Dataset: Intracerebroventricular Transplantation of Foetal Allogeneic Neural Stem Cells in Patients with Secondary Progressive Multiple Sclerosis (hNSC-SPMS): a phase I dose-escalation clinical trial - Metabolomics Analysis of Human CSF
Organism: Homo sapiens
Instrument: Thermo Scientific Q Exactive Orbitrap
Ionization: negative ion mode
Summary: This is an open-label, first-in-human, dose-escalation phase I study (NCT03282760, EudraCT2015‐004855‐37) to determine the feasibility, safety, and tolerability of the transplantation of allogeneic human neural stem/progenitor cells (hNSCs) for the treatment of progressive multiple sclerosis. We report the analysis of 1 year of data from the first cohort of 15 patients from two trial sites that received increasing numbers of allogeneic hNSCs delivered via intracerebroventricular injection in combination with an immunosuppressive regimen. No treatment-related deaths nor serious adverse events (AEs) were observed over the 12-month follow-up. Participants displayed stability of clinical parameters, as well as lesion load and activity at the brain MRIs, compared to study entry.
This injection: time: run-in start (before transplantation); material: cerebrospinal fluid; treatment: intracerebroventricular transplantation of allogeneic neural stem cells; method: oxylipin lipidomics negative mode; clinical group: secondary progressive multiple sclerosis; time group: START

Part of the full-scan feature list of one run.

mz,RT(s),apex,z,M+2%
115.919,44,1.1e5,-,-
199.019,44,6.8e4,-,-
741.455,45,8.9e4,-,-
125.034,45,8.3e4,-,-
472.655,45,7.0e4,-,-
502.088,45,5.7e4,-,-
339.897,45,2.6e5,-,-
197.022,45,2.6e5,-,-
170.832,45,2.2e5,-,-
789.468,45,2.1e5,-,-
787.470,45,1.7e5,-,-
791.465,45,1.6e5,-,-
168.835,45,1.4e5,-,-
244.809,45,1.1e5,-,-
410.731,45,1.1e5,-,-
172.829,45,1.1e5,-,-
468.691,45,9.3e4,-,-
243.009,45,8.5e4,-,-
470.688,45,8.2e4,-,-
720.150,45,7.2e4,-,-
213.889,45,2.1e5,-,-
341.894,45,2.1e5,-,-
793.462,45,1.2e5,-,-
267.944,45,1.1e5,-,-
281.036,45,8.5e4,-,-
118.898,45,7.4e4,-,-
528.646,45,6.1e4,-,-
302.768,45,5.7e4,-,-
132.899,46,2.3e5,-,-
272.991,46,2.1e5,-,-
137.891,46,1.3e5,-,-
259.022,46,1.1e5,-,-
564.781,46,1.0e5,-,-
649.127,46,8.5e4,-,-
408.735,46,5.9e4,-,-
156.966,46,4.7e4,-,-
196.095,46,2.4e5,-,-
156.865,46,2.3e5,-,-
151.873,46,1.6e5,-,-
200.098,46,1.3e5,-,-
566.779,46,1.2e5,-,-
583.667,46,1.0e5,-,-
183.015,46,7.8e4,-,-
310.903,46,5.8e4,-,-
259.895,46,5.5e4,-,-
562.784,46,5.1e4,-,-
786.507,46,4.6e4,-,-
701.580,46,4.5e4,-,-
197.516,46,3.1e5,-,-
198.097,46,2.9e5,-,-
195.524,46,2.6e5,-,-
262.784,46,2.0e5,-,-
199.509,46,1.4e5,-,-
178.833,46,1.2e5,-,-
232.988,46,1.0e5,-,-
250.947,46,1.0e5,-,-
346.728,46,9.0e4,-,-
198.839,46,8.1e4,-,-
180.066,46,7.9e4,-,-
308.906,46,7.7e4,-,-
568.776,46,6.8e4,-,-
436.659,46,6.4e4,-,-
438.656,46,6.1e4,-,-
108.901,46,5.9e4,-,-
364.720,46,5.4e4,-,-
133.039,46,5.4e4,-,-
253.009,46,5.1e4,-,-
592.539,46,4.4e4,-,-
175.839,46,2.5e5,-,-
177.836,46,8.8e4,-,-
527.705,46,8.8e4,-,-
585.664,46,8.5e4,-,-
252.951,46,7.9e4,-,-
412.729,46,7.2e4,-,-
224.996,46,6.5e4,-,-
426.820,46,5.3e4,-,-
370.858,46,4.9e4,-,-
722.148,46,4.8e4,-,-
173.842,47,2.5e5,-,-
170.847,47,1.4e5,-,-
260.787,47,1.4e5,-,-
366.057,47,8.5e4,-,-
224.819,47,7.0e4,-,-
584.732,47,6.4e4,-,-
581.670,47,6.3e4,-,-
252.944,47,5.8e4,-,-
118.926,47,5.7e4,-,-
644.688,47,5.6e4,-,-
496.615,47,5.5e4,-,-
524.777,47,5.3e4,-,-
528.771,47,4.8e4,-,-
702.647,47,4.8e4,-,-
422.679,47,4.0e4,-,-
320.742,47,9.5e4,-,-
465.752,47,9.2e4,-,-
467.749,47,9.0e4,-,-
180.859,47,7.8e4,-,-
226.816,47,7.4e4,-,-
322.739,47,6.6e4,-,-
110.898,47,5.3e4,-,-
